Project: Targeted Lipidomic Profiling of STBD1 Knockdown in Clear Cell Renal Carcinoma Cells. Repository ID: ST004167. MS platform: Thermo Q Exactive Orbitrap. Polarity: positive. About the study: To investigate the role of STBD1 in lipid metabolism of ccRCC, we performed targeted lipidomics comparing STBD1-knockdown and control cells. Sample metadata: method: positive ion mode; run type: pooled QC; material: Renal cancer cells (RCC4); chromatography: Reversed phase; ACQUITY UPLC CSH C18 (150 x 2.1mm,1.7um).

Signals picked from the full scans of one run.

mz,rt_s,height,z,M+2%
1399.9657,907,5.0e4,1,-
243.1588,907,4.1e4,-,-
257.1744,907,3.8e4,-,-
680.6921,909,3.1e5,1,-
702.6736,909,3.1e5,-,-
510.0099,909,2.1e5,2,-
772.7155,909,1.6e5,-,-
573.4881,909,9.8e4,-,-
1416.9884,909,6.1e4,1,-
752.6762,909,5.5e4,-,-
1019.0117,909,5.2e4,-,-
795.6476,909,4.5e4,-,-
724.7181,910,1.2e5,-,-
746.6997,910,1.2e5,-,-
1443.0084,912,6.2e4,1,51
1447.9627,912,6.0e4,1,40
1425.9802,912,5.9e4,1,39
861.6793,915,2.6e5,1,-
856.7240,915,2.2e5,1,18
1005.7589,915,6.5e4,1,-
714.6743,915,5.9e4,-,-
877.6536,915,5.8e4,1,-
1000.8028,915,4.3e4,-,-
1469.0242,917,6.8e4,1,42
1474.9821,917,4.8e4,1,-
778.6927,917,4.7e4,-,-
887.6953,918,4.7e4,1,-
724.6822,918,4.0e4,-,-
729.6371,920,2.1e5,1,-
755.6533,920,1.3e5,-,-
783.6478,920,4.3e4,1,-
473.2652,920,4.2e4,-,-
877.7839,922,6.2e4,1,-
703.6219,923,1.4e5,-,-
907.7289,925,4.3e5,1,-
922.7669,925,2.9e5,1,-
280.8899,925,4.7e4,-,-
353.2677,925,3.7e4,-,-
1243.3609,926,6.6e5,1,-
1187.3101,926,6.4e5,1,68
1203.4789,926,5.8e5,1,-
1201.3370,926,5.3e5,-,-
901.6457,926,4.3e5,1,31
745.6311,926,3.9e5,1,-
740.6757,926,3.3e5,1,-
909.7526,926,2.3e5,-,-
1220.3508,926,2.2e5,-,-
445.1201,926,1.8e5,-,-
301.0781,926,1.2e5,-,-
614.4840,926,1.1e5,-,-
928.7727,926,8.3e4,1,-
279.1588,926,7.0e4,-,-
723.6257,926,6.7e4,-,-
239.1486,926,6.2e4,-,-
283.1746,926,6.2e4,-,-
666.5070,926,5.9e4,-,-
217.1948,926,5.7e4,-,-
313.2371,926,5.7e4,-,-
302.3050,926,5.7e4,-,-
577.4237,926,5.5e4,-,-
277.2158,926,5.5e4,-,-
732.5515,926,5.1e4,-,-
246.2422,926,4.6e4,-,-
1392.9944,926,4.5e4,-,-
671.4623,926,4.3e4,-,-
233.1897,926,4.2e4,-,-
356.9088,926,4.1e4,-,-
495.4406,926,3.9e4,-,-
766.6918,928,4.0e5,1,-
1423.9607,928,2.0e5,1,-
294.9517,928,1.4e5,-,-
902.7570,928,1.1e5,1,-
547.4720,928,8.1e4,-,-
1375.9654,928,7.4e4,-,-
527.4351,928,6.4e4,-,-
944.7703,928,5.9e4,-,-
824.7422,928,5.4e4,-,-
919.7571,928,4.4e4,-,-
596.5978,928,4.3e4,-,-
459.2493,928,4.1e4,-,-
585.4765,928,4.0e4,-,-
804.7089,928,4.0e4,-,-
575.5037,930,6.7e5,1,-
870.7401,930,3.6e5,1,20
771.6470,930,2.7e5,1,-
1401.9821,930,1.7e5,1,-
1419.0068,930,1.6e5,1,-
1445.9428,930,8.5e4,1,-
891.6700,930,5.7e4,-,-
1468.9298,930,4.9e4,-,-
927.7281,930,4.0e4,-,-
432.2381,930,3.7e4,-,-
1445.0232,931,3.7e5,1,40
875.6953,931,3.1e5,1,-
1449.9781,931,2.9e5,1,48
1427.9963,931,2.9e5,1,51
797.6631,931,2.4e5,1,-
1471.9573,931,1.5e5,1,-
728.6887,931,1.1e5,-,-
1042.8638,931,1.1e5,1,-
573.4883,931,1.1e5,1,-
897.7549,931,8.9e4,-,-
1493.9429,931,8.6e4,-,-
842.7234,931,8.1e4,1,-
847.6788,931,7.0e4,-,-
1495.9522,931,5.7e4,-,-
901.7102,931,5.4e4,-,-
954.8335,931,4.6e4,-,-
813.6376,931,4.5e4,-,-
792.7079,933,2.6e5,1,-
1032.8579,933,5.3e4,1,-
694.6138,935,4.2e5,1,-
1471.0395,935,3.7e5,1,-
1454.0120,935,2.7e5,1,-
1475.9939,935,2.6e5,1,-
1497.9748,935,1.2e5,1,-
1068.8780,935,9.5e4,1,-
1519.9603,935,8.1e4,1,62
1058.8733,935,7.2e4,-,-
528.5363,935,7.2e4,2,-
1013.8352,935,4.1e4,-,-
754.6925,936,2.0e5,1,-
728.6190,936,1.9e5,1,-
889.7110,936,1.6e5,1,20
759.6478,936,1.6e5,1,-
723.6637,936,1.5e5,1,-
885.7582,936,1.0e5,1,-
385.3469,936,7.2e4,-,-
367.3360,936,6.1e4,-,-
911.7668,936,5.8e4,-,-
744.5917,936,5.2e4,-,-
1479.0059,936,4.6e4,-,-
970.7869,938,1.6e5,1,-
599.5042,938,1.4e5,1,-
975.7426,938,1.2e5,-,-
996.8010,938,8.3e4,-,-
1503.0114,938,6.4e4,-,-
625.5197,938,5.1e4,-,-
628.5382,938,5.0e4,-,-
915.7265,938,3.6e4,1,-
818.7240,939,2.5e5,1,-
823.6794,939,2.1e5,1,21
849.6944,939,2.0e5,1,-
1497.0532,939,7.2e4,-,-
1416.9998,939,4.9e4,-,-
1434.0277,939,4.6e4,-,-
561.5581,941,4.8e5,-,-
894.7542,941,2.9e5,1,-
899.7112,941,2.6e5,1,-
868.7390,941,2.0e5,1,-
873.6950,941,1.5e5,1,-
520.0326,941,8.1e4,-,-
1463.9925,941,7.6e4,1,-
1460.0441,941,7.3e4,-,-
1442.0144,941,6.1e4,-,-
785.6633,943,2.6e5,1,-
369.3516,943,2.0e5,-,-
1443.0163,943,1.0e5,-,-
519.5302,943,7.2e4,-,-
1485.9719,943,6.5e4,-,-
227.2002,943,6.0e4,-,-
746.6041,943,4.8e4,-,-
280.2632,943,3.6e4,-,-
1318.3809,944,6.7e5,1,83
1317.3793,944,4.5e5,-,-
920.7691,944,2.7e5,1,-
1275.3490,944,2.5e5,-,-
884.7554,944,1.9e5,-,-
925.7266,944,1.7e5,1,-
445.1201,944,1.3e5,-,-
283.2264,944,8.3e4,-,-
905.7344,944,6.9e4,-,-
1498.0560,944,6.1e4,-,-
267.2316,944,4.3e4,-,-
327.2013,944,4.0e4,-,-
780.7077,946,3.1e5,1,-
811.6785,946,2.0e5,1,-
951.7407,946,1.8e5,1,-
801.8529,946,1.2e5,1,-
311.2214,946,7.3e4,-,-
600.4683,946,6.8e4,-,-
882.7562,946,5.7e4,-,-
801.6358,946,5.2e4,-,-
908.2592,946,4.9e4,-,-
571.4614,946,4.8e4,-,-
471.4523,946,4.0e4,-,-
946.7868,947,2.8e5,1,-
972.8013,947,2.8e5,1,-
806.7230,947,2.4e5,1,-
549.4880,947,2.3e5,-,-
1473.9727,947,1.8e5,1,-
1421.0231,947,1.8e5,-,-
977.7590,947,1.6e5,1,-
1425.9752,947,1.5e5,1,-
999.8195,947,9.0e4,-,-
1423.0294,947,7.7e4,-,-
1447.9602,947,7.1e4,1,-
1396.0122,947,3.8e4,-,-
604.5384,949,7.5e5,-,-
827.8695,949,6.2e5,1,-
1447.0384,949,6.2e5,1,36
1430.0120,949,5.8e5,1,39
1451.9937,949,4.3e5,1,-
1403.9986,949,2.1e5,1,37
832.7391,949,1.7e5,1,-
1496.9612,949,1.0e5,-,-
554.5873,949,6.4e4,-,-
927.7966,949,4.2e4,-,-
242.1204,949,4.0e4,-,-
1001.0215,949,3.9e4,-,-
870.7552,951,6.9e5,1,-
1473.0545,951,6.7e5,1,45
1456.0275,951,5.4e5,1,45
898.7728,951,5.2e5,1,14
1478.0098,951,4.4e5,1,-
903.7269,951,2.7e5,1,-
844.7391,951,2.4e5,1,-
925.7897,951,1.7e5,-,-
1499.9902,951,1.6e5,1,-
1521.9747,951,1.2e5,1,45
1481.0253,951,7.1e4,-,-
930.7463,951,7.0e4,-,-
940.8206,951,5.0e4,-,-
982.8650,951,4.6e4,-,-
875.7100,952,3.3e5,1,-
858.7553,952,1.1e5,1,-
837.6949,952,8.9e4,1,-
473.2649,952,6.2e4,-,-
627.5353,954,1.2e5,1,-
1499.0701,954,9.1e4,-,-
757.6684,954,8.3e4,-,-
813.8905,954,8.3e4,-,-
1483.0479,954,7.6e4,-,-
909.7738,954,7.3e4,-,-
863.7104,954,5.0e4,-,-
1579.9346,954,3.7e4,1,-
1070.8937,955,3.3e5,1,40
836.7707,955,2.8e5,1,-
495.4407,955,2.7e5,-,-
815.6529,955,2.5e5,1,-
878.8169,955,2.1e5,1,-
523.4724,955,2.0e5,1,-
1048.9120,955,1.8e5,1,-
852.8014,955,1.8e5,-,-
810.7540,955,1.7e5,-,-
864.8004,955,1.2e5,1,-
1444.0275,955,9.1e4,-,-
271.2265,955,9.0e4,-,-
372.3471,955,4.1e4,-,-
1096.9098,957,2.8e5,1,-
1044.8787,957,2.0e5,-,-
589.5194,957,1.8e5,1,-
904.8325,957,1.6e5,1,-
1074.9269,957,1.6e5,-,-
789.8534,957,1.6e5,-,-
998.8168,957,1.5e5,-,-
521.4567,957,1.4e5,-,-
917.7417,957,1.3e5,1,-
1461.0529,957,1.2e5,1,47
250.9875,957,1.1e5,-,-
1466.0091,957,9.3e4,1,-
584.4734,957,7.3e4,-,-
255.1952,957,6.8e4,-,-
263.2367,957,6.6e4,-,-
283.2628,957,6.3e4,-,-
312.2530,957,5.4e4,-,-
233.1895,957,5.1e4,-,-
392.2875,957,4.9e4,-,-
408.3679,957,4.7e4,-,-
497.4242,957,3.7e4,-,-
265.0032,957,3.7e4,-,-
901.7258,958,5.2e5,1,-
1391.4020,958,4.4e5,1,-
912.7874,958,1.8e5,1,-
841.6685,958,1.5e5,-,-
862.7864,958,1.4e5,1,-
842.6711,958,1.3e5,-,-
468.3898,958,1.1e5,-,-
1024.8324,958,8.2e4,1,-
547.4723,958,7.2e4,-,-
917.7000,958,7.1e4,-,-
394.3527,958,6.8e4,-,-
298.2455,958,6.3e4,-,-
1003.7719,958,5.0e4,-,-
284.2943,958,4.8e4,-,-
891.8184,958,4.3e4,-,-
761.5889,958,4.0e4,-,-
399.3468,958,4.0e4,-,-
271.1901,958,3.6e4,-,-
867.6838,960,1.5e5,1,-
888.8033,960,1.1e5,1,-
930.8477,960,7.4e4,1,-
226.1797,962,4.9e4,-,-
884.7711,963,1.7e5,1,-
956.8637,963,1.0e5,1,-
1449.9744,963,1.0e5,1,-
338.0925,963,9.9e4,-,-
916.8309,963,8.6e4,-,-
736.5485,963,8.1e4,-,-
890.8168,963,7.4e4,-,-
941.7574,963,7.3e4,-,-
943.8510,963,6.2e4,-,-
902.8145,963,6.2e4,-,-
228.2319,963,3.8e4,-,-
1475.0693,965,5.1e5,1,44
1458.0428,965,4.9e5,1,33
1406.0127,965,3.8e5,1,32
1000.8322,965,3.8e5,1,-
1423.0392,965,3.7e5,1,48
1449.0537,965,3.0e5,1,-
1432.0267,965,3.0e5,1,33
1427.9942,965,2.7e5,1,-
910.7860,965,2.6e5,1,-
974.8167,965,2.6e5,1,-
936.8012,965,2.3e5,1,-
1454.0085,965,2.1e5,1,-
943.7161,965,1.6e5,1,-
1502.0057,965,1.4e5,1,44
1006.8795,965,1.1e5,-,-
914.8157,965,1.1e5,1,-
915.7426,965,9.4e4,1,-
1523.9867,965,8.8e4,-,-
963.8188,965,6.6e4,-,-
1452.0653,965,6.4e4,-,-
1471.9588,965,4.6e4,-,-
239.2002,965,3.7e4,-,-
953.7574,966,5.3e5,1,-
787.6787,966,4.7e5,1,13
1480.0246,966,3.1e5,1,50
1027.8495,966,1.6e5,-,-
1005.7877,966,1.2e5,1,-
1026.8469,966,1.2e5,-,-
1476.9926,966,8.0e4,-,-
1073.9123,966,5.9e4,-,-
1498.9755,966,5.6e4,-,-
246.2424,966,4.6e4,-,-
488.3948,966,4.2e4,-,-
285.2422,966,4.1e4,-,-
981.2785,966,3.7e4,-,-
839.7101,968,6.3e5,1,18
813.6942,968,6.3e5,1,23
606.5532,968,8.7e4,-,-
563.5043,968,8.2e4,-,-
235.2053,968,7.8e4,-,-
576.4177,968,6.7e4,-,-
488.3009,968,6.6e4,-,-
537.4881,968,5.6e4,-,-
1055.2986,968,4.6e4,1,-
834.2400,968,4.2e4,-,-
250.1776,968,3.6e4,-,-
860.7703,969,7.9e5,1,-
1468.4192,969,6.1e5,-,-
1466.4209,969,5.9e5,-,-
865.7256,969,4.9e5,1,-
979.7722,969,1.2e5,1,-
416.2148,969,1.0e5,-,-
855.6847,969,9.0e4,-,-
241.2157,969,8.1e4,-,-
483.4085,969,6.8e4,-,-
384.3343,969,6.8e4,-,-
283.1900,969,6.7e4,-,-
285.2058,969,6.5e4,-,-
377.3259,969,5.7e4,-,-
209.1533,969,5.7e4,-,-
702.5370,969,5.4e4,-,-
265.2157,969,5.4e4,-,-
265.2522,969,4.9e4,-,-
420.8845,969,4.4e4,-,-
753.6128,969,4.4e4,-,-
344.2274,969,4.2e4,-,-
891.7413,971,2.1e5,-,-
516.3322,971,6.8e4,-,-
276.1956,971,4.3e4,-,-
886.7858,973,4.1e5,-,-
981.7867,973,2.3e5,-,-
1008.8958,973,2.3e5,-,-
966.8479,973,1.6e5,1,-
946.7343,973,1.6e5,-,-
919.7155,973,1.5e5,-,-
979.8489,973,1.3e5,-,-
928.8084,973,1.2e5,-,-
992.8634,973,1.2e5,-,-
272.9694,973,7.3e4,-,-
350.2663,973,3.6e4,-,-
976.8328,976,6.1e5,1,-
299.2577,976,5.2e5,-,-
663.4543,976,5.2e5,-,-
297.2425,976,3.0e5,-,-
274.2737,976,2.6e5,-,-
300.1443,976,1.9e5,-,-
502.3166,976,1.7e5,-,-
230.2474,976,1.6e5,-,-
338.3417,977,7.1e5,-,-
902.7428,977,6.8e5,-,-
906.8479,977,5.8e5,-,-
892.7126,977,4.7e5,-,-
892.8310,977,4.0e5,-,-
1002.8499,977,2.5e5,1,-
424.3631,977,1.4e5,-,-
551.5034,979,8.9e5,1,-
